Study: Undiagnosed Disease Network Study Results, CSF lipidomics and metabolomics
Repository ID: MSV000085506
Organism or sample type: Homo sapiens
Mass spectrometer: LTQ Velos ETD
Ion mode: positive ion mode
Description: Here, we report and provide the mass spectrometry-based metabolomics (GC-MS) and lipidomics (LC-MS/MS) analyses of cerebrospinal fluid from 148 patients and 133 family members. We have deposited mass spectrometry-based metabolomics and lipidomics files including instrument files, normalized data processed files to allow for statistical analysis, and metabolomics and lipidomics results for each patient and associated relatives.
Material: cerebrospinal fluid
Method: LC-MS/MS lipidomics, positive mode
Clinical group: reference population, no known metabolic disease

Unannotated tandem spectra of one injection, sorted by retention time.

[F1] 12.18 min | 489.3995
**tall (>50%)** 223.127 / 457.380
**medium (10-50%)** 456.420 / 205.109 / 429.399 / 471.414 / 206.128 / 470.414
**short (<10%)** 222.121 / 428.449 / 163.118 / 204.163

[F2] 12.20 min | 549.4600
**tall (>50%)** 541.108
**medium (10-50%)** 531.344 / 491.479 / 489.278 / 490.380 / 461.250
**short (<10%)** 513.777 / 532.252 / 541.864 / 475.486 / 464.511 / 507.441 / 361.324 / 503.215 / 487.219 / 505.374 / 413.294 / 473.334 / 533.436 / 506.211 / 517.703 / 547.140 / 293.139 / 472.480 / 347.193 / 417.000 / 465.124 / 419.131

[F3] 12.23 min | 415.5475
**tall (>50%)** 115.065
**short (<10%)** 397.291

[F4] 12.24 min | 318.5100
**tall (>50%)** 95.022 / 301.165
**medium (10-50%)** 127.167 / 300.215 / 157.142 / 169.080 / 286.290 / 137.092 / 254.897 / 274.737
**short (<10%)** 115.155 / 150.152 / 301.937 / 290.234 / 90.119 / 268.163 / 236.892 / 258.231 / 243.087 / 257.065 / 178.152 / 113.131 / 264.903 / 179.090 / 261.097

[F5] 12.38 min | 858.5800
**tall (>50%)** 721.674 / 781.592 / 798.378 / 840.454 / 800.418 / 773.423
**medium (10-50%)** 784.576 / 802.345 / 841.447 / 826.760 / 640.440 / 817.151 / 714.926 / 790.333 / 661.080 / 680.062 / 822.297 / 836.752 / 661.811 / 819.614 / 776.034 / 799.307 / 792.998 / 795.449 / 812.566 / 820.729 / 730.281 / 710.365

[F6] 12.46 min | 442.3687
**tall (>50%)** 369.270 / 424.331 / 313.030 / 425.236 / 382.261
**medium (10-50%)** 368.262 / 357.295 / 383.234 / 384.438 / 433.905 / 366.968 / 311.175
**short (<10%)** 122.043 / 330.338 / 407.291 / 406.350 / 219.240 / 254.205 / 361.158 / 399.338 / 380.134 / 141.142 / 397.286 / 401.378 / 197.216 / 257.160 / 288.277 / 306.377

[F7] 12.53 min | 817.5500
**tall (>50%)** 688.398 / 744.356
**medium (10-50%)** 800.552 / 687.758
**short (<10%)** 799.416 / 632.389 / 757.275 / 732.381 / 759.439 / 689.195 / 742.852 / 773.885 / 773.081

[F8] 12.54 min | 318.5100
**tall (>50%)** 95.130 / 301.183
**medium (10-50%)** 300.173 / 157.152 / 243.173 / 165.150 / 259.083 / 234.288 / 122.020 / 167.054 / 236.937 / 260.296 / 203.155 / 283.080
**short (<10%)** 315.707 / 263.213 / 198.240 / 154.086

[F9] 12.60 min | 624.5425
**tall (>50%)** 467.324 / 327.146
**medium (10-50%)** 607.465
**short (<10%)** 273.166 / 221.063 / 177.119 / 133.028 / 283.193 / 606.413 / 229.118 / 309.263 / 265.104 / 239.090 / 141.095

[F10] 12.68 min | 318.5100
**tall (>50%)** 301.211 / 111.143 / 300.318 / 156.995
**medium (10-50%)** 99.066 / 255.309 / 169.172 / 96.995 / 259.154 / 283.162 / 215.059 / 112.152 / 257.917 / 243.103 / 231.104 / 286.265 / 290.230 / 273.101 / 174.209 / 123.158 / 274.113
**short (<10%)** 181.084 / 205.092 / 261.993 / 277.274 / 189.196 / 91.960 / 96.029

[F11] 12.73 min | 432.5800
**tall (>50%)** 133.108
**medium (10-50%)** 358.354 / 415.304 / 401.200
**short (<10%)** 132.116 / 396.332 / 394.294 / 321.076

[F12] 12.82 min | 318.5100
**tall (>50%)** 301.167 / 157.135
**medium (10-50%)** 300.264 / 99.037 / 243.133 / 191.156 / 286.313 / 108.123 / 169.154 / 276.752 / 260.966 / 283.269 / 218.251
**short (<10%)** 215.113 / 233.054 / 125.159 / 101.078 / 302.176 / 237.195 / 255.318 / 287.201 / 252.716 / 183.148 / 299.363 / 241.157 / 259.976 / 121.144 / 203.118

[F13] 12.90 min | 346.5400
**tall (>50%)** 291.097
**medium (10-50%)** 329.257
**short (<10%)** 235.051 / 328.184 / 311.205 / 260.324

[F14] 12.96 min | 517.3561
**tall (>50%)** 485.430 / 499.342 / 461.395
**medium (10-50%)** 475.380 / 457.270 / 459.277 / 500.308 / 419.271 / 429.192 / 385.231 / 331.311 / 433.122 / 387.120 / 255.184 / 473.067
**short (<10%)** 375.264 / 443.397 / 441.135 / 481.236 / 357.208 / 451.706 / 467.452 / 195.144 / 435.208 / 455.153 / 269.185 / 371.199 / 482.066

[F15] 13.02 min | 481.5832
**tall (>50%)** 181.150
**medium (10-50%)** 121.101 / 448.742
**short (<10%)** 420.746 / 120.094 / 182.060

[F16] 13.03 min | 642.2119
**tall (>50%)** 355.071 / 237.080
**medium (10-50%)** 285.012 / 281.052 / 299.065 / 341.019 / 266.998 / 223.064
**short (<10%)** 359.026 / 224.246 / 91.006 / 203.976 / 610.953 / 280.152 / 236.074 / 143.161 / 145.026 / 274.905 / 161.193

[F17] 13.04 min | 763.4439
**tall (>50%)** 579.382 / 495.192
**medium (10-50%)** 120.966 / 763.440 / 439.130 / 482.238 / 402.239 / 481.232 / 383.257 / 384.259 / 403.245 / 362.277 / 361.276 / 369.181
**short (<10%)** 705.389 / 658.316 / 391.226 / 195.004 / 282.282 / 529.316 / 521.557 / 123.121 / 542.872 / 218.093 / 162.092 / 626.313 / 158.163 / 381.044

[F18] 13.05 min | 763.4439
**tall (>50%)** 705.392
**medium (10-50%)** 481.185 / 402.231 / 482.225
**short (<10%)** 403.228 / 745.589 / 744.629 / 703.440

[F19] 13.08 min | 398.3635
**tall (>50%)** 366.295
**medium (10-50%)** 132.045 / 338.330
**short (<10%)** 380.291

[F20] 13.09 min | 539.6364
**tall (>50%)** 522.351 / 521.321 / 481.232 / 479.217 / 480.259
**medium (10-50%)** 483.188 / 409.247 / 451.288 / 465.182 / 295.067 / 455.116 / 503.328 / 495.319 / 439.239 / 454.164 / 351.244 / 407.315 / 493.266 / 321.267 / 393.310 / 507.673 / 504.245 / 530.685 / 523.397 / 457.112 / 311.171 / 309.171 / 365.147

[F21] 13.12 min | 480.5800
**tall (>50%)** 181.109 / 121.087
**medium (10-50%)** 120.081
**short (<10%)** 180.103 / 163.076

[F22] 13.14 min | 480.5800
**tall (>50%)** 181.090
**medium (10-50%)** 121.064 / 447.701
**short (<10%)** 180.157 / 419.736 / 120.067 / 462.450 / 463.229 / 421.223

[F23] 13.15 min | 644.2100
**tall (>50%)** 595.243 / 627.659
**medium (10-50%)** 371.174 / 357.123 / 609.091 / 373.127 / 447.237 / 626.786 / 223.089 / 559.131 / 225.219 / 584.290
**short (<10%)** 625.949 / 512.185 / 459.351 / 494.264 / 586.393 / 567.305 / 446.034 / 372.170 / 594.034 / 353.340 / 523.730 / 636.033 / 562.552 / 556.354 / 344.278 / 281.147

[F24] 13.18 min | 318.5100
**tall (>50%)** 301.143
**medium (10-50%)** 157.087 / 300.337 / 99.053 / 169.189 / 283.193 / 143.160 / 257.126
**short (<10%)** 259.055 / 243.253 / 101.067 / 258.161 / 261.046 / 115.133 / 203.060 / 159.190 / 113.121 / 259.904 / 137.164 / 165.127 / 166.072 / 183.195 / 275.051 / 263.114 / 213.249 / 187.141 / 302.211 / 141.010

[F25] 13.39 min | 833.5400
**tall (>50%)** 298.949 / 489.185 / 689.448
**medium (10-50%)** 815.531 / 533.271 / 607.351 / 591.521 / 563.220 / 625.396 / 816.651 / 581.223 / 327.304 / 609.526 / 507.187 / 401.143 / 283.259 / 748.326 / 773.431 / 551.268 / 573.508 / 341.063
**short (<10%)** 519.281 / 280.975 / 355.120 / 535.658 / 690.585 / 780.675 / 648.243

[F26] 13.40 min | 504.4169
**tall (>50%)** 375.173 / 431.236
**short (<10%)** 443.358 / 487.295 / 319.110 / 444.363 / 368.327 / 324.228 / 121.029 / 224.128 / 468.974 / 90.054 / 162.800 / 219.921 / 91.871 / 117.926 / 307.798 / 94.048 / 216.931

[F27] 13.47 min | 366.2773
**tall (>50%)** 121.006
**medium (10-50%)** 211.137 / 229.149
**short (<10%)** 89.011 / 348.301

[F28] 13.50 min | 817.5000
**tall (>50%)** 282.993
**medium (10-50%)** 535.503 / 557.498
**short (<10%)** 575.529 / 799.533 / 265.001 / 547.273

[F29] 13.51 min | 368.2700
**tall (>50%)** 123.007
**medium (10-50%)** 211.206 / 229.222
**short (<10%)** 91.000 / 121.039 / 325.132 / 350.333 / 122.110 / 351.317

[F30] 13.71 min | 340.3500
**tall (>50%)** 322.375 / 304.346
**medium (10-50%)** 323.312
**short (<10%)** 305.313 / 321.680 / 255.323 / 269.325 / 283.343 / 227.265
